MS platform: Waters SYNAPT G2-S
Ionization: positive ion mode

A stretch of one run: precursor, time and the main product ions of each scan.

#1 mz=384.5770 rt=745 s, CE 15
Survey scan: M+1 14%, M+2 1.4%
# ProductMz	Relative
130.097	95
145.122	48
149.094	53
177.016	44
197.245	100
247.260	49
284.194	75
304.143	48
318.000	69
365.720	53

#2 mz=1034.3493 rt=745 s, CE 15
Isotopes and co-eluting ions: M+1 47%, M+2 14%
# ProductMz	Relative
136.083	7
159.080	3
261.146	3
425.331	9
426.334	4
428.048	23
527.393	100
528.396	35
529.394	8
1034.353	58

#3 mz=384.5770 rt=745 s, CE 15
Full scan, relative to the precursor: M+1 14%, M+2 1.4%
# ProductMz	Relative
72.064	51
87.063	43
132.069	56
136.082	100
157.119	47
206.158	66
253.104	59
283.267	64
349.155	43
366.224	48

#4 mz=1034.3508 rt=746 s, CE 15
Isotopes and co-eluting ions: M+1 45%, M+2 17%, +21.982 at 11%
# ProductMz	Relative
136.082	9
261.144	5
425.330	8
428.048	20
527.392	100
528.394	29
529.392	8
1034.351	60

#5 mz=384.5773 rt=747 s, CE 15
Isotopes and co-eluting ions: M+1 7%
# ProductMz	Relative
106.063	17
135.137	86
136.082	100
136.139	22
175.168	13
285.197	33
297.296	26
314.149	19
316.279	19
331.078	27

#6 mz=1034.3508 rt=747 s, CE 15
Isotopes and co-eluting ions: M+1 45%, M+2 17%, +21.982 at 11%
# ProductMz	Relative
136.083	9
261.144	5
425.331	7
428.046	23
527.392	100
528.395	30
529.401	4
1034.349	55

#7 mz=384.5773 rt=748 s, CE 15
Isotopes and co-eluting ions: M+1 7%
# ProductMz	Relative
136.083	100
137.083	36
152.102	31
154.116	53
158.132	32
175.076	35
241.110	34
299.373	29
343.104	45
371.306	40

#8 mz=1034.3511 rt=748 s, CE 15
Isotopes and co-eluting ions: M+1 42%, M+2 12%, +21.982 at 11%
# ProductMz	Relative
136.082	7
261.144	4
425.330	9
426.334	3
428.046	23
527.392	100
528.395	33
529.391	6
529.404	4
1034.350	59

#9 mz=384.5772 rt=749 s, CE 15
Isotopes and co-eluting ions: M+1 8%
# ProductMz	Relative
67.070	16
69.088	21
71.971	22
107.068	29
109.123	41
136.081	100
137.084	26
141.091	26
241.215	25
297.265	20

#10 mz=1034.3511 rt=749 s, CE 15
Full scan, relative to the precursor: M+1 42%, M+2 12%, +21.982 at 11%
# ProductMz	Relative
136.081	7
261.146	5
425.332	9
426.334	3
428.048	23
527.392	100
528.395	34
529.395	7
625.360	4
1034.350	64

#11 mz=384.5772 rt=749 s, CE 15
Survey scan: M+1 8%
# ProductMz	Relative
132.069	33
136.081	100
136.087	28
162.085	16
228.128	25
231.148	28
255.132	26
283.228	22
296.352	44
330.078	34

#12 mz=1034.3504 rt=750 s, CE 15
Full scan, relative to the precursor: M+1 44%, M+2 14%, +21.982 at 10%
# ProductMz	Relative
136.083	11
261.146	4
410.035	4
425.329	11
428.047	25
527.392	100
528.395	33
529.393	10
1034.349	63

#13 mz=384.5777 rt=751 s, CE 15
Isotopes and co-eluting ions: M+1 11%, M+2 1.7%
# ProductMz	Relative
99.075	22
115.079	22
119.054	26
136.084	100
183.133	28
192.062	27
261.145	44
282.262	25
313.274	22
340.217	33

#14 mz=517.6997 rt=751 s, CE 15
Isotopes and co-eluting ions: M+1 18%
# ProductMz	Relative
88.040	5
132.066	5
136.082	63
137.085	5
159.079	8
184.115	7
243.137	13
261.145	100
262.145	6
428.048	21

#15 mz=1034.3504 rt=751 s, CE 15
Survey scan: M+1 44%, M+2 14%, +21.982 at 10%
# ProductMz	Relative
136.083	9
261.144	4
425.330	7
428.049	26
429.047	3
527.391	100
528.395	35
529.388	5
529.402	5
1034.349	55

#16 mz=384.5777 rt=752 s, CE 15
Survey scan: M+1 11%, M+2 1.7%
# ProductMz	Relative
99.007	19
136.082	100
187.106	34
222.157	25
239.196	33
277.219	21
283.285	25
312.275	31
315.285	27
326.060	31

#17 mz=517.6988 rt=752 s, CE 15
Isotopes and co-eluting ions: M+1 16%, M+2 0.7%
# ProductMz	Relative
132.067	10
136.082	78
137.085	10
261.146	100
262.144	9
272.950	9
344.300	7
410.039	12
428.047	22
429.049	8

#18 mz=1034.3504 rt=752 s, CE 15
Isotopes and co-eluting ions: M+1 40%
# ProductMz	Relative
136.083	9
261.145	5
425.331	5
428.048	23
429.049	4
527.392	100
528.395	31
529.391	10
530.396	3
1034.352	67

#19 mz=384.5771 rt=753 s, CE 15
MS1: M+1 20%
# ProductMz	Relative
72.063	38
95.070	33
98.080	100
131.107	32
136.083	82
147.136	53
187.112	66
282.259	47
302.932	37
359.312	37

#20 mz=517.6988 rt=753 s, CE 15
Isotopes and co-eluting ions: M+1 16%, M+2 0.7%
# ProductMz	Relative
95.107	8
114.057	7
136.082	71
159.078	16
161.073	8
261.146	100
262.147	17
312.069	7
410.033	8
428.047	19

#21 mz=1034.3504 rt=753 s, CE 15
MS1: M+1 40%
# ProductMz	Relative
136.083	8
159.081	5
261.144	4
425.331	9
428.048	20
527.392	100
528.397	39
529.395	8
1034.350	62

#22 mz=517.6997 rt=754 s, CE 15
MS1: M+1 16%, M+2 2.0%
# ProductMz	Relative
136.083	57
142.107	8
243.134	10
244.117	6
248.870	9
261.145	100
262.150	15
284.220	8
332.733	9
428.047	14

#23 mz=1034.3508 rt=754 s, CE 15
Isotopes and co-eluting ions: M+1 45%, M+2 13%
# ProductMz	Relative
136.083	8
159.078	4
261.146	4
425.331	11
428.047	24
429.044	4
527.392	100
528.394	36
529.395	10
1034.350	59

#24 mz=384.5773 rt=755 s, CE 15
# ProductMz	Relative
144.106	46
146.093	100
179.124	42
183.134	39
197.131	57
202.152	59
213.018	47
268.245	54
272.154	52
302.196	53

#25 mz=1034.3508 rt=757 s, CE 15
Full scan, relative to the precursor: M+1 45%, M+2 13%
# ProductMz	Relative
136.082	7
261.145	7
330.074	3
410.035	4
425.327	6
428.047	21
527.392	100
528.394	41
529.391	8
1034.349	70

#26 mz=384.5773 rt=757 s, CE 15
# ProductMz	Relative
106.091	70
117.087	53
120.113	60
128.084	53
175.134	42
212.126	50
226.237	50
268.174	100
283.264	95
327.287	78

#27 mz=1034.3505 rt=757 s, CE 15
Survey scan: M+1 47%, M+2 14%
# ProductMz	Relative
136.082	10
261.142	3
261.148	3
425.331	8
428.045	24
527.392	100
528.396	35
529.393	10
1034.349	59

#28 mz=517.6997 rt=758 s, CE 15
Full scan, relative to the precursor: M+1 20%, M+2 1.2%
# ProductMz	Relative
88.040	12
136.082	67
159.079	20
241.777	7
261.145	100
263.147	8
357.156	8
410.031	11
428.040	8
492.817	8

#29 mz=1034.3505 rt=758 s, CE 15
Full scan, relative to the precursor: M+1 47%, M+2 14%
# ProductMz	Relative
136.083	11
159.080	4
261.145	4
425.330	9
428.046	22
527.391	100
528.394	32
529.386	6
529.401	4
1034.348	54

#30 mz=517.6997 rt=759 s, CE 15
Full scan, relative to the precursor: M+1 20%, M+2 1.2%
# ProductMz	Relative
132.067	9
136.083	69
142.109	10
159.080	17
243.137	9
261.146	100
262.146	7
263.142	8
428.047	30
429.054	8

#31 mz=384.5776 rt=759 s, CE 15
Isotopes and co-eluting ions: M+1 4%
# ProductMz	Relative
136.081	71
148.139	72
149.154	61
155.106	56
162.157	67
188.170	73
283.272	71
301.776	100
349.150	56
366.332	52

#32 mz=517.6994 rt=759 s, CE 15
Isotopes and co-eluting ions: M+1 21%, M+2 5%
# ProductMz	Relative
96.101	11
132.070	14
136.083	90
159.080	24
219.837	12
243.136	11
261.145	100
264.285	10
421.800	11
428.044	14

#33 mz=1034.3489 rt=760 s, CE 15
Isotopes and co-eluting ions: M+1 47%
# ProductMz	Relative
136.082	13
261.146	5
425.332	11
426.333	4
428.049	23
527.391	100
528.395	35
529.387	7
529.400	7
1034.351	51

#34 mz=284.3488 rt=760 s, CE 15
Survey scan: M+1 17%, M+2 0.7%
# ProductMz	Relative
118.107	2
158.117	3
196.139	2
227.115	2
228.070	4
235.147	3
250.251	3
256.194	3
263.901	2
284.349	100

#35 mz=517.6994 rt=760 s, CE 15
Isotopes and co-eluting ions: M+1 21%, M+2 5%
# ProductMz	Relative
132.067	10
136.082	72
243.136	12
261.146	100
262.144	14
262.152	15
264.287	10
341.105	9
428.046	29
429.047	13

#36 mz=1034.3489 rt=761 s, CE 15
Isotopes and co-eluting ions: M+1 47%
# ProductMz	Relative
136.083	11
261.144	4
425.322	4
425.332	4
428.047	26
527.391	100
528.395	27
529.397	11
1034.348	55

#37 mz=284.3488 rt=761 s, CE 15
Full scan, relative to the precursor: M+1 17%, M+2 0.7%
# ProductMz	Relative
85.119	1
128.083	2
142.086	2
172.096	2
181.981	1
185.153	1
240.115	2
270.201	1
270.256	2
284.349	100

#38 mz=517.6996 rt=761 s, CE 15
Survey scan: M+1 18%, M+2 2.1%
# ProductMz	Relative
88.041	16
136.082	100
137.085	17
243.133	18
253.042	19
261.145	95
262.122	11
262.317	11
264.284	26
360.258	12

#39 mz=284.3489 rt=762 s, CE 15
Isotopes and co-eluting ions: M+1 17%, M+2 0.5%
# ProductMz	Relative
61.073	1
82.025	2
123.139	1
140.037	2
149.130	1
183.134	1
228.283	2
244.298	1
279.146	2
284.349	100

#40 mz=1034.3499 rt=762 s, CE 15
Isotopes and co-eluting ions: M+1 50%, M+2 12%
# ProductMz	Relative
136.082	9
159.080	4
410.037	4
425.333	3
428.045	30
527.391	100
528.395	38
529.398	7
1034.351	64

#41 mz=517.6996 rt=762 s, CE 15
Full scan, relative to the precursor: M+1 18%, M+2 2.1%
# ProductMz	Relative
132.071	35
136.083	100
243.137	21
261.143	57
261.149	47
262.147	21
262.271	20
264.287	18
428.040	21
428.049	24

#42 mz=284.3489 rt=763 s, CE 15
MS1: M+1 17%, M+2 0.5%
# ProductMz	Relative
88.095	1
116.072	3
142.063	2
151.072	1
159.109	1
191.109	2
204.243	1
240.247	1
261.040	2
284.349	100

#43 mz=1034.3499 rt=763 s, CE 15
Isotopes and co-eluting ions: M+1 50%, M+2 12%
# ProductMz	Relative
136.082	8
137.087	3
261.143	5
425.333	9
428.041	6
428.048	20
527.392	100
528.394	36
529.394	8
1034.352	65

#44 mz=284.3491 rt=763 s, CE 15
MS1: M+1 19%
# ProductMz	Relative
52.009	4
68.091	2
139.052	2
180.964	3
190.866	2
194.813	2
256.134	2
266.870	3
274.273	2
284.349	100

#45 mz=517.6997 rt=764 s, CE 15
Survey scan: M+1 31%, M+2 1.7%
# ProductMz	Relative
125.101	14
136.083	63
235.044	11
261.146	100
262.147	33
330.074	8
428.048	34
429.056	14
461.372	11
508.009	12

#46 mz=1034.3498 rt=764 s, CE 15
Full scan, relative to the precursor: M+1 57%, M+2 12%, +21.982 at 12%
# ProductMz	Relative
136.083	9
261.146	4
425.329	7
428.047	21
527.392	100
528.396	33
529.383	3
529.398	8
1034.354	57

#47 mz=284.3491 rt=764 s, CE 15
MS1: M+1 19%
# ProductMz	Relative
96.109	1
155.103	3
161.154	2
168.866	2
175.139	1
211.127	1
214.865	1
228.165	1
241.178	2
284.349	100

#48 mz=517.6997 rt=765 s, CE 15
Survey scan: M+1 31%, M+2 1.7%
# ProductMz	Relative
88.082	10
102.058	12
136.082	27
142.106	14
159.079	11
243.135	11
261.145	100
262.149	10
264.288	21
410.037	13

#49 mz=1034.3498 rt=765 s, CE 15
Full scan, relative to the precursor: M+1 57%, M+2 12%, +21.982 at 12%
# ProductMz	Relative
136.082	5
425.331	10
428.047	26
429.051	4
527.392	100
528.395	36
529.395	6
1034.350	61

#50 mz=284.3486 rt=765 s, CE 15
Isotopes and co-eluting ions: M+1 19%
# ProductMz	Relative
53.054	3
78.915	2
159.947	3
175.060	2
200.087	3
203.795	3
245.949	3
271.090	2
271.239	2
284.349	100

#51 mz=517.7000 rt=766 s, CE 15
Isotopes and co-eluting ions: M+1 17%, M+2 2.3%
# ProductMz	Relative
61.029	7
136.080	21
136.084	37
181.145	9
185.123	7
251.061	8
261.146	100
282.300	10
313.070	9
428.048	31

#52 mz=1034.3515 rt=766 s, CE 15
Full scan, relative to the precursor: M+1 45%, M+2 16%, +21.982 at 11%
# ProductMz	Relative
136.084	13
261.147	7
330.076	3
425.331	6
428.045	31
527.392	100
528.395	34
529.397	7
1034.349	67

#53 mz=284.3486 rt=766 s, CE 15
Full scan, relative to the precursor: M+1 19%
# ProductMz	Relative
77.057	3
95.106	3
120.079	1
148.096	2
184.072	1
227.195	2
241.080	1
244.750	2
245.723	1
284.350	100

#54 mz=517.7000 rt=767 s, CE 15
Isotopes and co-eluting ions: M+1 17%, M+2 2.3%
# ProductMz	Relative
125.994	6
132.068	7
136.081	37
243.138	7
257.212	9
261.146	100
262.145	13
262.154	7
500.234	6
508.028	7

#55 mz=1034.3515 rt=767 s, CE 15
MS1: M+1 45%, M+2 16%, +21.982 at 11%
# ProductMz	Relative
136.082	8
261.143	4
425.328	9
426.333	4
428.047	21
527.392	100
528.394	36
529.398	7
1034.348	56
1034.364	15

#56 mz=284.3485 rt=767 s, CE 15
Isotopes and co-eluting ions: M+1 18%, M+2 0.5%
# ProductMz	Relative
114.930	2
219.890	2
222.949	2
245.133	4
246.156	3
260.772	4
266.057	4
267.149	2
270.133	3
284.349	100

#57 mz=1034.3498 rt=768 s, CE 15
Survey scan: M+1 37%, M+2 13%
# ProductMz	Relative
136.083	12
261.146	7
425.330	10
428.047	21
429.053	4
527.391	100
528.394	31
529.398	6
1034.350	64

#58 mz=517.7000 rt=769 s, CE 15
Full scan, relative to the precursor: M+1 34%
# ProductMz	Relative
88.039	50
136.083	31
184.117	42
204.188	39
261.145	100
264.287	32
323.108	24
400.135	29
501.241	45
502.490	34

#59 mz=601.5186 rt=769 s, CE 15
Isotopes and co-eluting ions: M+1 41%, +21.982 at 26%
# ProductMz	Relative
105.090	27
151.168	8
264.080	13
314.296	11
317.267	12
341.110	27
341.317	20
341.323	18
409.298	10
601.516	100

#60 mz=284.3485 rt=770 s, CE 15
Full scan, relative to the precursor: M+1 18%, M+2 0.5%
# ProductMz	Relative
57.087	1
119.106	1
134.037	1
164.149	2
240.255	2
259.196	1
266.290	3
284.348	100

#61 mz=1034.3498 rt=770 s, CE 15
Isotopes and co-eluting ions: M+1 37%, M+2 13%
# ProductMz	Relative
136.082	7
261.144	7
330.072	3
428.046	27
527.390	100
528.396	31
529.396	5
1034.350	61

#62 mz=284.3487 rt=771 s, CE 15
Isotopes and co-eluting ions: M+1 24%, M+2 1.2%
# ProductMz	Relative
73.069	1
97.067	3
100.092	2
121.150	4
135.100	1
171.136	3
237.104	2
240.247	2
266.288	4
284.348	100

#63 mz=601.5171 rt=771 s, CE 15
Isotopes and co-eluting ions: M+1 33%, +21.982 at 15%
# ProductMz	Relative
67.074	9
93.089	12
218.218	7
275.217	6
341.321	7
409.304	6
449.499	6
577.821	6
582.382	7
601.517	100

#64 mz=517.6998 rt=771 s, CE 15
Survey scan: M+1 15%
# ProductMz	Relative
109.122	23
133.119	18
136.082	74
142.105	19
261.146	100
262.150	18
307.378	19
381.328	38
428.050	20
476.802	22

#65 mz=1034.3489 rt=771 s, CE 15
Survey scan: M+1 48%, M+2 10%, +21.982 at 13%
# ProductMz	Relative
159.080	3
261.149	3
330.073	3
425.333	7
428.048	21
527.392	100
528.394	23
542.252	3
1034.349	54

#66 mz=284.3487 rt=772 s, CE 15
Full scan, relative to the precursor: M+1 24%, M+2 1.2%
# ProductMz	Relative
71.103	2
103.050	2
106.107	3
117.065	2
128.085	2
151.109	2
166.100	3
166.104	3
182.099	3
284.348	100

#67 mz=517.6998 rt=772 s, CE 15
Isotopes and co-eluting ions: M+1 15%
# ProductMz	Relative
113.079	17
135.138	17
136.083	100
142.106	19
236.257	19
261.144	55
261.149	37
265.292	17
304.761	18
482.395	23

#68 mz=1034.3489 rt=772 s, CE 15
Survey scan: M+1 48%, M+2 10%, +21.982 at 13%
# ProductMz	Relative
136.082	11
425.333	9
426.337	3
428.048	28
527.392	100
528.393	33
529.391	6
529.403	3
1034.351	57

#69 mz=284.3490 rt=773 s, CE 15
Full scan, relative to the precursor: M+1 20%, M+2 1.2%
# ProductMz	Relative
55.036	2
85.119	2
102.113	3
107.080	2
175.139	2
190.176	2
237.060	4
240.249	5
277.237	2
284.348	100

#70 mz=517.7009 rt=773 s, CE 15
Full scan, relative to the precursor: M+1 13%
# ProductMz	Relative
72.064	24
136.082	72
184.118	23
261.144	100
261.150	28
264.289	31
275.141	28
349.143	21
428.040	20
428.050	76

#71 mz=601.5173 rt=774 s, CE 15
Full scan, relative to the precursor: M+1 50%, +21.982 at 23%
# ProductMz	Relative
79.074	6
95.106	8
145.125	7
161.151	11
263.260	6
317.262	12
341.107	15
341.319	17
409.296	14
601.518	100

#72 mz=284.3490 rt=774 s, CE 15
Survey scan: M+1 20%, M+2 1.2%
# ProductMz	Relative
84.903	1
110.082	3
186.187	1
187.134	2
198.091	1
222.125	1
234.996	4
258.258	2
284.348	100

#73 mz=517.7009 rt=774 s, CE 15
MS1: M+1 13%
# ProductMz	Relative
95.067	13
132.070	25
136.081	62
137.088	19
184.116	13
243.138	21
261.144	100
264.286	17
345.939	13
428.048	29

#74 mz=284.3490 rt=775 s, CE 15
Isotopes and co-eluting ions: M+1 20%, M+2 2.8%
# ProductMz	Relative
93.076	4
93.088	5
116.083	3
123.138	3
134.975	2
142.100	2
177.088	2
244.143	5
262.805	2
284.350	100

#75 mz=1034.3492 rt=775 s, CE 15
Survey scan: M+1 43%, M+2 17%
# ProductMz	Relative
136.082	12
261.144	5
425.328	14
426.329	4
428.046	20
527.392	100
528.395	43
529.397	6
625.362	6
1034.350	52

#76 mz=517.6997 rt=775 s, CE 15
# ProductMz	Relative
67.072	17
99.064	10
124.098	11
136.083	100
177.016	9
261.146	38
262.269	10
264.276	15
264.286	28
428.049	16

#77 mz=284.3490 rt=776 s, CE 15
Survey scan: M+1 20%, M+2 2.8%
# ProductMz	Relative
91.073	1
129.091	1
149.104	1
158.176	1
199.120	1
207.796	2
226.231	2
263.969	1
267.021	1
284.348	100

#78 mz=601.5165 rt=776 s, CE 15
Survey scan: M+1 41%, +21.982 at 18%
# ProductMz	Relative
93.087	15
95.104	12
110.997	12
171.135	11
192.065	10
261.240	9
299.252	13
341.102	10
341.318	16
601.517	100

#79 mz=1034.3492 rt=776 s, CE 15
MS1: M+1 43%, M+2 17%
# ProductMz	Relative
136.083	10
261.147	12
330.076	10
425.326	7
428.047	32
527.391	100
528.397	48
529.396	6
959.003	4
1034.342	53

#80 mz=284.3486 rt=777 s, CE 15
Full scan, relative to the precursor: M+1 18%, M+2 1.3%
# ProductMz	Relative
93.088	1
156.198	3
159.138	1
163.934	3
170.922	1
206.133	1
216.141	3
245.259	1
278.324	1
284.350	100

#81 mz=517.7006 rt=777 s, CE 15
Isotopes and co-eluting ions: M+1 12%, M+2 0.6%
# ProductMz	Relative
93.089	14
109.122	16
136.082	58
137.086	18
261.146	100
270.076	15
410.037	12
428.044	20
441.047	13
514.660	19

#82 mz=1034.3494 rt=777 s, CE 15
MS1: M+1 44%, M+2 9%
# ProductMz	Relative
136.083	13
410.036	6
425.328	14
428.045	24
527.391	100
528.383	9
528.396	39
529.393	11
625.367	5
1034.353	70

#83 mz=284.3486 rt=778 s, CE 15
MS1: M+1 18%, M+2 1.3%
# ProductMz	Relative
84.110	2
144.104	2
163.116	2
171.137	2
228.135	2
237.148	2
240.251	3
257.096	2
265.249	4
284.349	100

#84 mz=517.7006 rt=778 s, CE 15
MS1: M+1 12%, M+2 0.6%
# ProductMz	Relative
133.073	26
136.083	100
221.116	15
223.006	15
243.134	18
248.223	21
261.146	82
262.271	20
411.042	17
429.054	21

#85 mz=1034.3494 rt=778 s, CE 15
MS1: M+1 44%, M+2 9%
# ProductMz	Relative
136.083	16
330.078	8
425.332	9
428.045	25
429.053	7
527.392	100
528.390	30
528.401	18
529.394	8
1034.350	79

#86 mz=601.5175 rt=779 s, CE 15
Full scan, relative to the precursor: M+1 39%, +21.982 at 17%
# ProductMz	Relative
79.074	10
93.090	14
119.109	9
192.060	7
261.240	12
317.267	11
341.114	7
387.118	7
570.510	6
601.515	100

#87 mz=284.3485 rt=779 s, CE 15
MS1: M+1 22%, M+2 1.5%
# ProductMz	Relative
71.091	4
148.094	2
151.120	2
172.107	3
177.091	5
223.163	5
247.001	2
262.204	3
266.145	4
284.349	100

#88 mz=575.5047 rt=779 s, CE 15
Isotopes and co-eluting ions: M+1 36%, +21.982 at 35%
# ProductMz	Relative
91.074	12
121.119	13
192.061	16
227.160	8
264.079	13
264.086	10
323.096	11
341.112	35
352.266	12
575.500	100

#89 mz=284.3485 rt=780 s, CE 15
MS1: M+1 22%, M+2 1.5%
# ProductMz	Relative
97.086	3
107.106	3
115.073	2
118.088	5
135.136	3
184.188	3
236.098	3
240.247	3
242.269	3
284.350	100

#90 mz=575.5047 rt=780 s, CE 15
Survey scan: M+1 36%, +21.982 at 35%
# ProductMz	Relative
81.089	11
109.120	13
175.071	10
185.136	11
192.062	16
210.076	15
323.097	11
341.110	23
352.267	22
575.506	100

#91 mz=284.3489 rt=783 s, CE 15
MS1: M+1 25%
# ProductMz	Relative
80.069	3
121.107	2
128.083	3
184.192	3
193.151	2
243.150	2
263.719	2
270.251	2
274.344	4
284.348	100

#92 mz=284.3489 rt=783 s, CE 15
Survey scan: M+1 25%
# ProductMz	Relative
107.106	2
122.080	3
125.916	2
143.099	3
143.109	2
155.070	2
226.207	1
240.252	1
248.113	1
284.349	100

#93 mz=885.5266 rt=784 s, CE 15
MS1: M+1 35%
# ProductMz	Relative
243.228	19
285.238	21
341.261	43
341.321	43
625.515	100
626.516	21
626.530	18
627.527	19
885.520	42
885.539	41

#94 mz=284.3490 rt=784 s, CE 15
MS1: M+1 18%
# ProductMz	Relative
93.089	4
105.091	3
119.096	4
174.123	2
205.221	3
222.117	5
251.195	3
252.059	2
253.169	4
284.348	100

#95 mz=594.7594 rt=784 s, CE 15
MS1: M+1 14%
# ProductMz	Relative
136.080	18
184.117	11
243.131	13
261.146	100
311.276	12
336.280	14
457.356	34
458.360	17
499.358	99
500.369	50

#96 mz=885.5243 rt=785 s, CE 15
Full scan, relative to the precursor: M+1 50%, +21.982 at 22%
# ProductMz	Relative
243.230	26
267.229	28
287.253	14
341.268	14
341.319	100
342.324	16
625.516	75
626.521	53
627.531	18
885.529	65

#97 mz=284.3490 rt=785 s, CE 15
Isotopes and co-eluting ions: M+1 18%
# ProductMz	Relative
79.073	3
121.126	4
136.142	3
146.119	2
159.104	2
182.117	1
250.209	2
267.191	1
282.347	1
284.349	100

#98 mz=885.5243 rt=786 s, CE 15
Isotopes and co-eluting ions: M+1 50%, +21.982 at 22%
# ProductMz	Relative
199.171	14
227.218	17
267.230	23
285.241	19
341.265	36
341.319	51
625.515	100
626.520	46
627.522	23
885.518	35

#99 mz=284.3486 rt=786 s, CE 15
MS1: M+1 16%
# ProductMz	Relative
113.077	2
116.083	2
159.068	2
190.037	4
215.183	3
219.764	6
229.291	3
236.792	3
264.051	3
284.348	100

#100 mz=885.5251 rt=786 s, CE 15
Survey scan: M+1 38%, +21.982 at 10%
# ProductMz	Relative
243.228	20
267.229	27
285.239	41
341.259	24
341.321	66
625.512	100
626.511	16
626.520	37
627.535	20
885.525	76

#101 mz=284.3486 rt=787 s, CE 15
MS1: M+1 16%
# ProductMz	Relative
93.088	2
118.875	3
133.122	2
139.073	4
187.170	2
188.165	2
227.105	2
227.130	2
270.291	2
284.349	100

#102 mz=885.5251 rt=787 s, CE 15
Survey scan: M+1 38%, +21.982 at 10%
# ProductMz	Relative
227.222	18
285.238	16
341.265	17
341.315	27
341.322	55
395.333	12
625.517	100
626.520	30
885.515	31
885.534	38

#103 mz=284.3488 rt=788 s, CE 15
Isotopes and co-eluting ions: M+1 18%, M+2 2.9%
# ProductMz	Relative
120.108	1
142.096	2
166.093	1
182.897	2
194.999	3
204.167	1
222.167	1
240.135	1
273.143	1
284.348	100

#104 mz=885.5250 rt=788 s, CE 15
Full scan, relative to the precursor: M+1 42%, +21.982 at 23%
# ProductMz	Relative
243.230	10
285.237	15
341.263	35
341.320	48
342.324	14
625.516	100
626.519	43
627.525	21
627.535	10
885.534	33

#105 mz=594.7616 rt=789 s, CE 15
# ProductMz	Relative
113.083	18
136.082	48
159.137	19
251.203	15
261.142	71
261.152	15
311.276	15
457.354	38
499.361	100
499.369	38

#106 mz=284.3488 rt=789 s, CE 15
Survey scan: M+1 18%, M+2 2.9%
# ProductMz	Relative
115.075	2
158.120	1
169.070	2
175.108	2
187.106	3
200.856	2
212.128	1
240.248	1
246.068	1
284.349	100

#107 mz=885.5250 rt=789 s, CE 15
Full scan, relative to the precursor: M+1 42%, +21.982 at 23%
# ProductMz	Relative
243.228	20
267.227	18
285.240	23
341.262	29
341.321	69
625.505	34
625.516	100
626.520	25
627.524	21
885.530	74

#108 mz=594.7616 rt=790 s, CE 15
# ProductMz	Relative
129.092	10
132.069	11
136.082	21
261.144	94
263.144	16
359.114	15
437.122	12
457.365	10
499.362	100
500.363	22

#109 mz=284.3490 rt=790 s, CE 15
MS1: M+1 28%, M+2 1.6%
# ProductMz	Relative
82.999	2
121.109	2
156.103	1
159.136	2
189.158	2
195.050	2
198.096	2
199.120	1
253.149	2
284.349	100

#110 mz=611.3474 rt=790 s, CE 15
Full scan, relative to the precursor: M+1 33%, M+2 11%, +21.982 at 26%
# ProductMz	Relative
175.074	6
184.118	5
261.144	61
262.151	5
359.116	7
495.366	6
513.376	100
514.380	45
515.383	12
611.347	17

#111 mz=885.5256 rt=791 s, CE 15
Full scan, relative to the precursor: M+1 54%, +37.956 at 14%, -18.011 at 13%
# ProductMz	Relative
227.219	29
283.038	18
285.240	22
341.266	28
341.320	45
625.515	100
626.516	44
626.531	20
627.529	35
885.522	68

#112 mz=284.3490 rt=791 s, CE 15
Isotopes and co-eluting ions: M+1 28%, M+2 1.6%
# ProductMz	Relative
109.123	2
112.110	2
117.088	1
170.123	2
178.981	2
206.115	1
241.258	2
242.210	2
266.279	1
284.348	100

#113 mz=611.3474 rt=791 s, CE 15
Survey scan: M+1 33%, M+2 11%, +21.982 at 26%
# ProductMz	Relative
159.079	6
184.117	9
243.136	12
261.145	73
277.233	4
411.321	4
513.378	100
514.382	48
515.382	14
611.346	14

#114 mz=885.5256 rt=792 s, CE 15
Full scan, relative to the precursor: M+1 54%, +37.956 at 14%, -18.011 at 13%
# ProductMz	Relative
267.228	14
285.240	52
341.261	14
341.270	15
341.320	63
625.516	100
626.521	56
627.529	29
627.715	13
885.521	84

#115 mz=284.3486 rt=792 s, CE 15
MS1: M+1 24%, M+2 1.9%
# ProductMz	Relative
79.002	2
144.996	8
155.109	3
194.896	7
196.862	3
224.037	2
228.850	3
273.869	2
276.938	3
284.348	100

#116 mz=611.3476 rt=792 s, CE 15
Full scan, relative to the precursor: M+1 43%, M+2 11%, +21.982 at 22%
# ProductMz	Relative
159.079	5
184.117	7
261.145	72
262.147	7
359.112	8
359.123	5
513.376	100
514.380	49
515.380	7
611.350	11

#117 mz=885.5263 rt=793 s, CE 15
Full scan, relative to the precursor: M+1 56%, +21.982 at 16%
# ProductMz	Relative
165.157	16
243.227	15
285.240	21
341.263	32
341.319	60
342.324	13
578.514	13
625.516	100
626.519	48
885.526	60

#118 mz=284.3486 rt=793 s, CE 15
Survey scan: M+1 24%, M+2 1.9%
# ProductMz	Relative
114.067	1
119.107	2
151.120	2
183.197	1
215.199	1
222.157	1
223.105	3
226.119	1
226.199	1
284.349	100
